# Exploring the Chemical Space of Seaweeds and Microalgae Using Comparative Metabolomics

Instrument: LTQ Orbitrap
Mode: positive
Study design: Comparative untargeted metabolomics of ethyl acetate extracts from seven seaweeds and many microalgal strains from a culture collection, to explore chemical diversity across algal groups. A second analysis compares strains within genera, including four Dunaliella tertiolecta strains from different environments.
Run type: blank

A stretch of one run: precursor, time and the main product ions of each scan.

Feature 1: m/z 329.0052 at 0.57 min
98.9841 13
174.9919 33
176.9889 14
195.0876 9
195.1226 5
206.0281 8
250.9998 55
252.0031 9
252.9967 100
273.8187 9

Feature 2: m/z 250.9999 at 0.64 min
89.8749 4
98.9841 79
174.9919 100
194.9749 4
195.0876 21
195.1224 11
202.2183 4
206.0242 19

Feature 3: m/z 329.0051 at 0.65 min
98.9842 13
174.9922 31
176.9892 16
195.0876 11
195.1227 5
206.0215 8
251.0001 53
252.0034 8
252.9971 100
273.8193 11

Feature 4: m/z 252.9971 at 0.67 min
89.8735 7
98.9841 100
173.0711 4
174.9920 67
176.9890 65
184.1402 4
194.9751 7
195.0876 30
195.1225 18
199.9766 6
202.2157 6
205.9330 7
206.0186 36
231.0752 4

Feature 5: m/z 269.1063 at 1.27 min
122.0714 9
194.9753 4
195.0876 12
195.1227 100
206.0316 13

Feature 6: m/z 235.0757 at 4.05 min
158.0031 7
161.0025 100
179.0131 68
179.1067 13

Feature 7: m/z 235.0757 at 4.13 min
158.0030 8
161.0026 100
179.0131 64
179.1068 13

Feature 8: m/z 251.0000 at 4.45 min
89.8732 4
98.9843 72
174.9922 100
195.0876 17
195.1228 13
202.2151 5
205.9392 4
206.0248 19

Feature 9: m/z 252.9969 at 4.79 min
77.0256 4
89.0192 5
89.8776 8
98.9842 100
100.8853 5
123.8751 5
124.9656 4
129.9752 4
155.0697 4
161.9889 8
168.1150 4
174.9920 58
176.9889 61
194.9750 5
195.0876 34
195.1225 26
195.1375 8
196.8495 4
198.1978 4
199.9877 7
202.2245 9
205.9413 9
206.0266 37
206.1122 6

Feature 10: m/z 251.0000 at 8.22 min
89.8724 4
98.9843 66
161.9788 4
174.9922 100
195.0876 18
195.1228 10
202.2134 6
205.9364 5
206.0221 21

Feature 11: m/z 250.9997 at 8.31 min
98.9842 72
174.9921 100
195.0876 18
195.1227 12
202.2119 4
206.0244 19

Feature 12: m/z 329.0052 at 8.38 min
98.9843 15
174.9921 30
176.9892 17
195.0876 8
195.1230 5
206.0250 9
251.0000 55
252.0034 9
252.9970 100
273.8192 10

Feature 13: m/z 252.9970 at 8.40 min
58.9422 4
87.8669 4
89.8757 6
97.8971 4
98.9842 100
104.8884 4
139.9712 5
164.2044 4
170.1723 5
174.9921 71
176.9891 65
194.9742 7
195.0876 37
195.1224 19
195.1371 9
196.9361 5
205.9384 6
206.0251 37
206.1111 9
216.9601 5
217.1615 4
226.9329 5
245.8360 4
246.8550 5

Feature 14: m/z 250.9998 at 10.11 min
89.8772 4
98.9841 76
174.9919 100
195.0876 21
195.1019 5
195.1228 11
195.1382 6
205.9441 4
206.0299 21

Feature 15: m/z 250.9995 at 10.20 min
83.0490 19
89.8760 4
98.9840 68
174.9917 100
206.0318 18

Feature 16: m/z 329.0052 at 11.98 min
98.9842 13
174.9919 34
176.9890 16
195.0876 8
195.1227 5
195.1378 4
206.0296 11
250.9999 51
252.0036 8
252.9968 100
273.8189 11

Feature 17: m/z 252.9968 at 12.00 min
89.8731 9
95.1040 5
98.9843 100
105.9838 5
127.0145 4
143.8870 5
161.9847 6
166.8488 5
174.9923 77
176.9893 69
185.1131 5
186.0571 6
194.8339 6
195.0876 31
195.1228 19
195.1379 14
199.0389 5
200.0194 5
202.2156 10
205.9417 9
206.0269 42
206.1125 7
219.9897 5
225.7951 5
230.0645 5

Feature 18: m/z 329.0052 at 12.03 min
98.9842 12
174.9920 29
176.9890 15
195.0876 8
195.1224 5
206.0280 10
250.9999 51
252.0033 7
252.9967 100
273.8187 12

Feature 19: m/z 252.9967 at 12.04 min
79.0618 5
89.8746 10
95.1061 6
98.9842 100
119.8769 5
124.9679 5
132.8562 5
144.1543 5
149.9507 4
155.1231 6
160.1424 5
161.9782 7
172.8667 6
174.9921 64
176.9890 69
183.8942 5
191.1450 5
192.8354 5
194.9746 9
195.0876 35
195.1225 12
195.1378 21
199.9748 7
202.2185 7
205.9415 8
206.0269 45
209.8650 5
219.2707 5

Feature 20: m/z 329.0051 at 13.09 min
98.9842 13
174.9922 32
176.9892 16
195.0876 8
195.1229 4
195.1380 7
206.0205 11
251.0001 57
252.0034 7
252.9972 100
273.8192 13

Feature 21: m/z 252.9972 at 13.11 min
89.8740 13
98.9843 100
103.8569 8
106.8593 7
110.0392 7
133.9791 7
151.1308 6
165.8048 7
166.0694 6
168.8163 7
169.0554 8
173.1831 6
174.9923 90
176.9892 84
181.1387 8
183.8602 6
195.0877 34
195.1018 9
195.1228 25
195.1377 21
197.7841 6
202.2173 11
203.9718 6
205.9406 11
206.0261 53
207.9046 7
231.7925 7

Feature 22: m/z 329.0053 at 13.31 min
98.9842 14
174.9920 31
176.9891 15
195.0876 7
195.1380 5
206.0259 10
250.9999 55
252.0032 8
252.9968 100
273.8188 13

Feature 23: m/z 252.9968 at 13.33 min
66.8902 7
72.8938 6
73.0912 6
74.9602 6
75.1039 7
89.8734 13
98.9842 100
120.0499 7
146.1051 6
161.9886 7
174.9922 87
175.9958 7
176.9891 82
194.9753 8
195.0876 39
195.1020 8
195.1226 20
195.1381 25
199.9812 7
199.9861 6
202.2149 16
205.9360 10
206.0224 57
206.1082 11
224.9701 7
235.1916 7
236.1743 6
247.2730 6

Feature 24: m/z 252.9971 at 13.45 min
60.0329 4
75.0379 5
83.0492 8
89.8744 7
98.9843 100
134.9697 5
157.0229 6
161.9908 6
163.0754 6
168.8290 4
173.8609 4
174.9922 66
175.9944 7
176.9893 59
199.9884 7
199.9964 5
202.2172 9
205.9385 7
206.0237 46
206.1090 7
206.9354 4

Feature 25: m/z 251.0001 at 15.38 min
89.8731 5
98.9843 71
174.9923 100
202.2144 5
206.0099 6
206.0188 23
206.1034 4

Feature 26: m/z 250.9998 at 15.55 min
83.0491 5
89.8753 5
98.9842 77
174.9921 100
199.9714 4
202.2197 5
206.0184 24
206.1038 5

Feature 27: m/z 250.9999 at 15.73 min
98.9842 69
161.9821 4
174.9920 100
193.0028 4
199.9780 6
205.9300 5
206.0164 22
206.1018 5

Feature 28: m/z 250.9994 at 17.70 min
83.0491 5
89.8731 6
98.9840 70
161.9728 4
174.9917 100
202.2138 6
205.9346 5
206.0205 25

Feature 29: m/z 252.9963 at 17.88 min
98.9839 100
174.9916 67
176.9886 69
206.0165 5

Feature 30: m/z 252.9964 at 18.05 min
98.9840 100
174.9918 68
176.9887 73
